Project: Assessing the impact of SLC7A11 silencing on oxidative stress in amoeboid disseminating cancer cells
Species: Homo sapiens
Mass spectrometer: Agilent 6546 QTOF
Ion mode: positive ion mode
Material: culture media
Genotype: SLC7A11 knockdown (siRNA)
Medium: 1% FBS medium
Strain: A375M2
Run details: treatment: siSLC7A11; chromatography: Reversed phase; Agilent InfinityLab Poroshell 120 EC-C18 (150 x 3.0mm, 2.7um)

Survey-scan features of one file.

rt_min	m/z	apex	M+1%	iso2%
11.28	307.107	1.6e4	-	-
11.28	218.045	1.3e4	-	-
11.28	178.084	1.3e4	-	-
11.28	216.060	1.1e4	-	-
11.28	919.124	1.1e4	58	98
11.28	176.092	1.0e4	-	-
11.28	234.109	9.1e3	-	-
11.28	1095.267	8.1e3	-	-
11.28	289.097	7.3e3	-	-
11.28	236.035	6.6e3	-	-
11.28	1053.288	6.6e3	-	-
11.28	1053.221	6.4e3	-	-
11.28	1051.276	6.3e3	-	-
11.28	912.856	6.2e3	-	-
11.30	199.081	2.1e4	-	-
11.30	103.053	1.2e4	-	-
11.30	239.076	1.1e4	-	-
11.30	921.064	1.0e4	-	-
11.30	977.918	9.5e3	-	-
11.30	172.040	9.0e3	-	-
11.30	749.179	8.1e3	-	-
11.30	978.063	7.3e3	-	-
11.32	385.214	1.1e4	-	-
11.32	986.635	8.4e3	-	-
11.32	986.775	8.3e3	-	-
11.32	1062.610	7.3e3	-	-
11.32	1053.374	6.4e3	-	-
11.32	913.062	6.0e3	-	-
11.33	170.058	3.4e4	-	-
11.33	142.063	3.4e4	-	-
11.33	199.069	2.4e4	-	-
11.33	117.065	1.2e4	-	-
11.53	104.048	2.1e4	-	-
11.53	172.073	9.9e3	-	-
11.55	330.141	4.7e4	22	-
11.55	130.063	4.0e4	13	-
11.55	103.053	3.8e4	13	-
11.55	132.079	3.7e4	12	-
11.55	146.058	3.7e4	-	-
11.55	158.082	3.6e4	-	-
11.55	144.079	2.8e4	-	-
11.55	146.094	2.4e4	-	-
11.55	117.055	2.1e4	-	-
11.55	107.047	1.8e4	-	-
11.55	129.068	1.2e4	-	-
11.55	115.053	1.1e4	-	-
11.55	143.071	1.1e4	-	-
11.55	131.047	1.1e4	-	-
11.55	263.136	1.1e4	-	-
11.55	192.099	1.0e4	-	-
11.55	170.058	8.8e3	-	-
11.55	105.043	8.1e3	-	-
11.55	217.131	7.9e3	-	-
11.55	203.115	7.1e3	-	-
11.55	199.069	6.9e3	-	-
11.55	142.063	6.1e3	-	-
11.57	126.053	2.7e4	-	-
11.57	313.112	8.9e3	-	-
11.72	243.084	1.5e4	-	-
11.78	211.141	1.1e4	-	-
11.83	126.053	7.7e3	-	-
11.85	196.904	7.2e3	-	-
11.93	214.914	7.4e3	-	-
11.97	1576.225	6.4e3	-	-
12.02	959.300	9.2e3	-	-
12.03	117.055	4.8e4	-	-
12.03	172.073	4.0e4	-	-
12.03	619.198	3.6e4	33	-
12.03	203.115	3.1e4	-	-
12.03	107.047	3.0e4	-	-
12.03	909.319	2.5e4	56	-
12.03	937.315	2.3e4	59	-
12.03	263.135	2.3e4	-	-
12.03	105.043	1.9e4	-	-
12.03	192.099	1.8e4	-	-
12.03	104.055	1.8e4	-	-
12.03	505.037	1.8e4	-	-
12.03	131.047	1.7e4	-	-
12.03	144.078	1.7e4	-	-
12.03	102.045	1.6e4	-	-
12.03	647.196	1.6e4	-	-
12.03	603.224	1.6e4	-	-
12.03	130.070	1.4e4	-	-
12.03	105.068	1.2e4	-	-
12.03	931.300	1.1e4	-	-
12.03	641.178	9.4e3	-	-
12.03	625.211	8.6e3	-	-
12.03	149.057	6.8e3	-	-
12.03	143.079	6.7e3	-	-
12.05	217.130	2.5e4	-	-
12.05	227.114	8.1e3	-	-
12.05	795.160	7.2e3	-	-
12.10	225.156	6.1e3	-	-
12.17	158.958	6.0e3	-	-
12.20	196.904	9.3e3	-	-
12.23	700.166	1.5e4	36	-
12.23	1509.392	6.0e3	-	-
12.32	399.192	8.0e3	-	-
12.53	657.223	1.4e4	-	-
12.53	274.087	7.9e3	-	-
12.87	385.140	3.6e4	-	-
12.87	1221.731	9.6e3	93	-
12.88	950.805	2.2e4	-	-
12.88	1069.281	1.7e4	170	-
12.88	1072.151	8.0e3	-	-
12.88	1429.198	7.5e3	139	-
12.90	1222.318	3.7e4	-	-
12.90	1222.179	3.6e4	-	-
12.90	1069.658	3.5e4	-	-
12.90	1222.463	3.2e4	-	-
12.90	1222.032	3.1e4	33	-
12.90	1069.531	2.9e4	64	-
12.90	1222.606	2.6e4	-	-
12.90	1069.406	2.5e4	112	-
12.90	1221.889	2.3e4	65	-
12.90	1222.749	1.8e4	-	-
12.90	951.142	1.2e4	-	-
12.90	1426.192	1.2e4	-	-
12.90	1429.525	1.2e4	-	-
12.90	950.692	1.1e4	102	-
12.90	1070.144	1.0e4	-	-
12.90	1225.743	1.0e4	-	-
12.90	1225.606	9.4e3	-	-
12.90	1227.894	9.3e3	-	-
12.90	1228.035	9.3e3	-	-
12.90	1225.166	9.0e3	-	-
12.90	1227.591	8.8e3	-	-
12.90	1072.408	8.5e3	-	-
12.90	1247.450	7.8e3	-	-
12.90	1429.355	7.7e3	-	-
12.90	1221.759	7.6e3	-	-
12.90	1072.279	7.5e3	-	-
12.90	1074.644	7.2e3	-	-
12.90	950.580	7.2e3	198	-
12.90	1227.460	7.1e3	-	-
12.90	1247.605	6.8e3	-	-
12.90	1074.396	6.4e3	-	-
12.90	1426.392	6.1e3	-	-
12.90	1074.661	6.1e3	-	-
12.90	1072.530	6.1e3	-	-
12.90	1247.744	6.0e3	-	-
12.92	1425.702	2.1e4	27	-
12.92	291.115	1.4e4	-	-
12.92	1425.540	1.2e4	152	-
12.92	1070.158	1.1e4	-	-
12.92	1425.368	1.0e4	164	-
12.92	1225.320	1.0e4	-	-
12.92	1225.457	1.0e4	-	-
12.92	1426.067	7.6e3	-	-
12.92	1227.879	7.3e3	-	-
12.92	1429.397	7.1e3	-	-
12.92	209.113	6.9e3	-	-
12.92	1425.217	6.6e3	174	-
12.92	1252.735	6.3e3	-	-
12.93	1429.876	6.6e3	-	-
12.93	1225.890	6.2e3	-	-
12.93	1070.169	6.0e3	-	-
12.95	1221.907	8.9e3	-	-
12.95	1265.323	6.1e3	-	-
12.97	1240.329	1.9e4	-	-
12.97	1239.895	1.4e4	45	-
12.97	1085.036	1.4e4	-	-
12.97	1446.866	9.9e3	-	-
12.97	1450.205	8.1e3	-	-
12.97	1450.376	7.2e3	101	-
12.97	1450.552	6.3e3	-	-
12.98	1240.190	2.5e4	-	-
12.98	1240.040	2.2e4	-	-
12.98	1085.158	2.1e4	-	-
12.98	1240.314	2.0e4	-	-
12.98	1085.285	1.9e4	-	-
12.98	1239.913	1.5e4	-	-
12.98	581.163	1.5e4	49	-
12.98	1085.172	1.5e4	-	-
12.98	1239.751	1.2e4	83	-
12.98	1240.610	1.2e4	-	-
12.98	1240.065	1.1e4	-	-
12.98	1085.552	9.9e3	-	-
12.98	1446.740	9.5e3	-	-
12.98	1087.922	7.2e3	-	-
12.98	1447.188	6.6e3	-	-
12.98	1245.467	6.2e3	-	-
12.98	1246.028	6.2e3	-	-
13.00	1240.471	1.6e4	-	-
13.00	1446.538	1.0e4	-	-
13.00	1446.368	8.8e3	144	-
13.00	1084.914	8.4e3	197	-
13.00	1239.767	8.4e3	-	-
13.00	964.810	8.0e3	-	-
13.00	1085.659	7.7e3	-	-
13.02	1240.178	1.9e4	-	-
13.02	1085.536	1.4e4	-	-
13.02	1240.345	1.3e4	-	-
13.02	425.130	1.2e4	-	-
13.02	1243.466	8.8e3	-	-
13.02	1446.557	8.3e3	-	-
13.02	1446.209	8.1e3	-	-
13.02	1450.357	7.8e3	93	-
13.02	1446.395	7.7e3	109	-
13.02	1450.051	6.3e3	-	-
13.02	964.932	6.1e3	-	-
13.03	277.136	1.0e4	-	-
13.03	1085.052	8.8e3	-	-
13.03	1243.170	6.2e3	-	-
13.03	1245.594	6.2e3	-	-
13.05	1085.295	1.2e4	-	-
13.05	1085.397	8.4e3	-	-
13.12	371.233	2.4e4	-	-
13.12	1258.190	7.8e3	-	-
13.12	1257.909	7.1e3	-	-
13.12	1258.328	6.2e3	-	-
13.13	1258.054	9.0e3	-	-
13.13	1258.032	6.5e3	-	-
13.13	1100.910	6.1e3	-	-
13.15	1467.232	5.9e3	-	-
13.20	389.244	7.7e3	-	-
13.28	211.140	6.0e3	-	-
13.37	338.151	1.1e4	-	-
13.40	389.107	3.8e4	22	-
13.40	311.131	7.5e3	-	-
13.42	346.252	2.9e4	-	-
13.42	290.112	1.4e4	-	-
13.42	217.060	1.1e4	-	-
13.43	269.130	7.4e3	-	-
13.47	190.083	1.2e4	-	-
13.50	371.234	2.8e4	-	-
13.53	419.051	1.9e4	-	-
13.55	354.073	4.6e4	46	-
13.55	1041.232	4.4e4	50	32
13.55	441.603	4.2e4	46	-
13.55	735.138	3.0e4	46	21
13.55	239.075	2.6e4	-	-
13.55	883.099	2.5e4	38	21
13.55	142.029	2.2e4	-	-
13.55	362.087	1.6e4	48	-
13.55	266.543	1.6e4	-	-
13.55	181.070	1.5e4	-	-
13.55	494.132	1.5e4	-	-
13.55	1025.254	1.5e4	55	-
13.55	274.556	1.4e4	33	-
13.55	1375.325	1.4e4	-	-
13.55	251.111	1.4e4	-	-
13.55	510.160	1.2e4	-	-
13.55	153.997	1.2e4	-	-
13.55	187.026	7.8e3	-	-
13.55	1377.328	7.6e3	57	-
13.55	159.088	7.6e3	-	-
13.55	1091.212	7.5e3	90	-
13.55	1425.298	7.4e3	99	70
13.55	395.035	6.9e3	-	-
13.55	198.949	6.8e3	-	-
13.55	729.126	6.7e3	-	-
13.55	245.124	6.3e3	-	-
13.55	170.042	6.2e3	-	-
13.55	669.191	6.0e3	-	-
13.57	307.106	4.6e4	17	-
13.57	253.126	2.9e4	16	-
13.57	1069.232	2.1e4	70	41
13.57	549.008	2.0e4	22	-
13.57	186.019	1.9e4	-	-
13.57	345.052	1.9e4	-	-
13.57	532.079	1.8e4	29	-
13.57	707.141	1.8e4	57	-
13.57	346.084	1.6e4	59	-
13.57	433.590	1.6e4	50	-
13.57	753.143	1.2e4	47	-
13.57	1063.215	1.1e4	74	44
13.57	354.096	1.1e4	-	-
13.57	516.101	9.8e3	-	-
13.57	433.614	9.7e3	-	-
13.57	1403.317	8.8e3	84	-
13.57	679.143	8.5e3	-	-
13.57	103.052	8.4e3	-	-
13.57	347.084	8.4e3	-	-
13.57	204.003	7.9e3	-	-
13.57	213.135	7.8e3	-	-
13.57	130.063	7.7e3	-	-
13.57	301.063	6.9e3	-	-
13.57	291.111	6.7e3	-	-
13.57	1058.738	6.6e3	78	-
13.57	724.967	6.4e3	-	-
13.57	382.190	6.4e3	-	-
13.58	367.126	3.8e4	25	-
13.58	723.198	1.1e4	-	-
13.58	214.013	7.9e3	-	-
13.58	138.019	6.2e3	-	-
13.58	159.009	6.0e3	-	-
13.60	311.131	8.4e3	-	-
13.67	398.125	3.3e4	23	-
13.67	336.186	8.4e3	-	-
13.72	333.245	1.6e4	-	-
13.80	181.156	9.7e3	-	-
13.80	180.171	7.5e3	-	-
13.82	226.176	3.9e4	-	-
13.82	244.186	1.6e4	-	-
13.82	163.145	1.0e4	-	-
13.82	209.150	9.3e3	-	-
13.82	282.133	8.8e3	-	-
13.82	288.148	7.6e3	-	-
13.82	208.166	6.3e3	-	-
13.87	368.176	7.2e3	-	-
13.92	471.175	3.5e4	22	-
13.92	471.212	3.0e4	30	-
14.05	382.191	6.7e3	-	-
14.15	709.185	1.4e4	-	-
14.15	447.285	9.8e3	-	-
14.17	160.040	6.2e3	-	-
14.20	353.111	7.5e3	-	-
14.20	289.136	6.3e3	-	-
14.22	710.187	7.4e3	-	-
14.23	196.905	1.7e4	-	-
14.25	336.186	8.5e3	-	-
14.30	424.105	1.9e4	-	-
14.30	536.275	1.6e4	41	-
14.30	514.294	1.1e4	-	-
14.35	242.280	2.3e4	-	-
14.37	118.919	1.5e4	-	-
14.37	589.443	1.1e4	40	-
14.40	611.426	1.8e4	34	-
14.45	332.595	1.2e4	-	-
14.45	710.185	9.2e3	-	-
14.47	608.226	3.3e4	37	-
14.47	664.191	1.7e4	40	-
14.47	626.236	1.6e4	40	-
14.47	323.590	6.4e3	-	-
14.48	345.082	1.2e4	-	-
14.50	416.176	6.5e3	-	-
14.57	539.145	7.2e3	-	-
14.58	523.172	4.0e4	28	-
14.62	158.958	8.8e3	-	-
14.67	212.115	6.3e3	-	-
14.68	518.313	6.1e3	-	-
14.70	320.254	3.0e4	28	-
14.70	382.192	9.0e3	41	-
14.70	119.084	6.0e3	-	-
14.72	147.078	1.2e4	-	-
14.72	477.158	6.9e3	-	-
14.72	191.103	6.5e3	-	-
14.73	336.248	1.5e4	-	-
14.75	365.187	6.2e3	-	-
14.80	557.212	9.0e3	-	-
14.85	274.270	2.4e4	24	-
14.85	453.203	1.2e4	-	-
14.87	213.143	2.1e4	-	-
14.87	313.353	1.0e4	-	-
14.88	338.337	3.2e4	26	-
14.88	377.344	1.6e4	28	-
14.92	214.915	2.5e4	-	-
14.92	318.295	1.5e4	-	-
14.92	627.642	8.7e3	-	-
14.93	340.278	1.1e4	-	-
14.95	539.146	3.0e4	33	16
14.95	501.189	6.8e3	-	-
15.07	249.218	2.1e4	25	-
15.07	335.100	1.0e4	33	-
15.08	649.623	6.7e3	-	-
15.10	365.273	1.8e4	29	-
15.10	505.327	1.7e4	42	-
15.12	240.229	9.1e3	-	-
15.12	343.290	7.0e3	-	-
15.13	399.193	1.7e4	-	-
15.13	353.225	1.3e4	22	-
15.18	583.247	7.4e3	-	-
15.18	539.146	6.1e3	-	-
15.23	451.223	6.9e3	-	-
15.29	353.384	7.6e3	-	-
15.34	250.174	1.5e4	-	-
15.34	466.234	1.2e4	37	-
15.34	773.264	1.0e4	44	-
15.35	397.178	1.5e4	-	-
15.37	441.203	9.6e3	-	-
15.40	261.221	1.9e4	29	-
15.40	327.127	6.0e3	-	-
15.42	471.213	9.4e3	-	-
15.44	458.341	8.1e3	-	-
15.47	301.071	1.2e4	-	-
15.47	320.200	9.1e3	-	-
15.49	684.155	3.8e4	45	11
15.49	638.150	1.9e4	37	-
15.49	1231.330	6.3e3	71	-
15.50	435.148	2.7e4	28	-
15.50	614.173	1.4e4	44	-
15.52	426.158	7.6e3	-	-
15.54	294.200	7.5e3	-	-
15.62	214.250	2.6e4	18	-
15.62	1178.608	6.9e3	80	-
15.64	1162.617	1.1e4	84	43
15.64	1273.446	1.0e4	72	-
15.64	1162.633	7.1e3	-	-
15.64	626.236	6.1e3	-	-
15.65	367.131	8.7e3	-	-
15.67	453.071	3.2e4	31	-
15.67	472.297	3.1e4	35	-
15.67	432.305	1.3e4	38	-
15.67	274.095	6.1e3	-	-
15.69	414.295	1.6e4	39	-
15.69	236.897	8.5e3	-	-
15.69	494.279	7.2e3	44	-
15.70	230.245	2.2e4	17	-
15.72	523.173	9.2e3	-	-
